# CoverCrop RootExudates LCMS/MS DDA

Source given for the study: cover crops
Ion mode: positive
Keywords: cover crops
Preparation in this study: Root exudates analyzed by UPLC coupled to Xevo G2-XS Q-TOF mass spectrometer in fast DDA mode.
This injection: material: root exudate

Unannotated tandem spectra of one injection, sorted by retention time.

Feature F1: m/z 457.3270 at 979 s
(429.256,54.6); (377.196,100.0); (257.188,72.8); (245.119,87.9); (175.039,57.6); (173.098,81.9); (160.001,60.6)

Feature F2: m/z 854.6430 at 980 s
(854.651,100.0); (837.045,6.4); (765.596,6.4); (764.487,9.2); (750.124,8.1); (740.936,7.4); (699.440,6.4); (619.454,6.4); (556.386,7.4); (514.972,8.5); (487.296,6.4); (464.353,12.4); (462.329,6.7); (278.154,6.4); (264.202,7.4); (233.176,6.4)

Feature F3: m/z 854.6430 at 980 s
(839.616,30.9); (756.268,29.4); (565.993,26.5); (386.088,29.4); (369.210,27.9); (368.041,36.8); (367.274,27.9); (343.071,100.0); (311.320,32.4); (161.057,30.9)

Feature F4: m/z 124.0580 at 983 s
(109.072,14.1); (107.060,83.6); (83.066,60.9); (83.059,100.0); (66.032,33.6)

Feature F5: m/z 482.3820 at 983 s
(442.318,4.5); (441.295,100.0); (433.009,6.2); (374.117,5.5); (354.216,5.7); (320.687,5.0); (315.121,4.5); (301.141,5.2); (283.178,18.7); (269.037,4.7); (255.942,5.9); (239.157,5.9); (196.124,4.5); (177.045,5.0); (133.096,6.9); (133.086,15.4); (107.965,4.3)

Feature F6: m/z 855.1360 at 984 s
(855.139,100.0); (826.544,3.2); (813.285,4.7); (790.267,3.0); (718.914,5.0); (539.290,3.2); (530.673,3.4); (481.083,4.5); (446.283,3.4); (327.123,3.0); (268.962,3.2); (169.196,3.4)

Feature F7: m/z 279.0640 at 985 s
(202.051,10.0); (201.046,100.0); (173.054,3.6)

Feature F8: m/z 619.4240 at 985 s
(619.428,100.0); (529.730,19.5); (364.380,14.8); (311.325,16.8); (299.141,27.6); (289.109,12.1); (191.057,12.8)

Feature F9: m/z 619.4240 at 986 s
(619.417,100.0); (584.370,10.5); (416.975,13.7); (245.997,13.7)

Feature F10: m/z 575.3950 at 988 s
(488.974,69.3); (341.155,46.2); (296.995,92.3); (291.947,51.3); (240.086,51.3); (226.959,100.0); (171.938,64.1); (158.969,74.4)

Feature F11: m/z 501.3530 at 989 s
(443.240,42.6); (295.177,88.9); (281.006,42.6); (277.157,46.3); (241.044,33.3); (229.047,50.0); (214.062,33.3); (161.034,100.0); (117.060,35.2); (109.101,35.2)

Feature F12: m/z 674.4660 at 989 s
(674.471,67.2); (669.912,59.2); (657.797,36.7); (647.452,38.8); (525.988,40.8); (480.191,51.0); (475.057,100.0); (341.033,49.0); (300.920,44.9)

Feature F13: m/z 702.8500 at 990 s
(599.323,10.4); (578.283,14.5); (498.924,7.3); (456.035,8.3); (430.927,33.2); (430.910,49.1); (425.124,6.9); (422.927,6.9); (385.977,10.4); (362.932,100.0); (362.911,12.2); (344.876,7.6); (296.994,6.6); (294.940,32.2); (263.179,6.9); (243.940,27.3); (227.949,6.2); (226.956,83.6); (226.941,23.2); (158.975,6.9); (158.963,19.4); (154.968,6.9)

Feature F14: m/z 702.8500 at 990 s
(685.949,7.7); (661.474,4.4); (640.730,16.7); (620.964,4.4); (594.956,6.3); (566.815,4.7); (526.931,4.7); (499.915,4.7); (431.926,5.6); (431.901,5.8); (430.927,14.0); (430.911,36.1); (378.901,4.9); (362.936,78.9); (362.915,9.8); (340.965,5.8); (294.943,12.8); (294.932,14.0); (243.941,4.4); (227.949,4.7); (226.952,100.0); (142.997,4.7)

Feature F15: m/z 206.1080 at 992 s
(191.068,5.8); (190.098,6.4); (189.119,8.5); (165.147,6.1); (165.117,10.0); (148.093,6.9); (148.087,5.9); (128.047,6.4); (124.100,16.4); (124.086,100.0); (121.093,5.5); (107.061,27.5); (83.061,12.2); (83.053,8.2); (80.051,6.1); (66.033,5.5)

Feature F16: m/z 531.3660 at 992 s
(528.140,25.0); (449.178,23.7); (349.059,26.2); (335.224,26.2); (309.271,100.0); (296.863,32.5); (264.129,22.5); (258.964,28.7); (221.114,32.5); (216.923,26.2); (200.974,22.5); (200.949,22.5); (158.968,35.2); (158.960,38.7); (107.964,26.2)

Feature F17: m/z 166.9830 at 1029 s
(134.087,10.1); (116.006,5.5); (108.936,4.1); (85.965,4.8); (84.965,100.0); (84.958,58.6); (80.950,4.6); (69.987,4.6); (67.940,5.5); (65.044,9.4)

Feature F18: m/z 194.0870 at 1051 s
(179.100,4.2); (153.070,4.6); (135.045,100.0); (115.054,4.6); (107.969,4.6); (107.057,25.9); (107.049,62.6); (87.012,6.0); (77.039,7.4); (71.919,4.6); (68.021,8.1)

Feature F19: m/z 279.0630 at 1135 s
(202.050,12.0); (201.047,100.0)

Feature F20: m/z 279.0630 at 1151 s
(202.050,9.1); (201.047,100.0); (173.060,4.1)

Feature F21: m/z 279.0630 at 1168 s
(202.052,12.5); (201.047,100.0)

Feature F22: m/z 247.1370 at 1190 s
(188.905,5.7); (187.905,7.4); (173.061,7.4); (162.997,5.1); (152.898,5.4); (148.090,30.7); (144.915,15.9); (135.912,5.1); (125.090,6.8); (124.098,16.2); (124.087,100.0); (115.054,7.1); (97.970,6.8)

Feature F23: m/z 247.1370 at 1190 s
(206.999,5.5); (206.923,5.0); (188.980,9.1); (169.866,6.3); (166.043,6.6); (165.929,5.0); (160.000,5.8); (149.097,8.0); (148.892,5.8); (148.084,11.3); (147.900,5.0); (144.912,13.8); (134.967,5.5); (132.987,5.0); (125.095,9.9); (125.089,10.5); (124.156,5.0); (124.089,100.0); (107.058,14.3); (106.980,13.8)
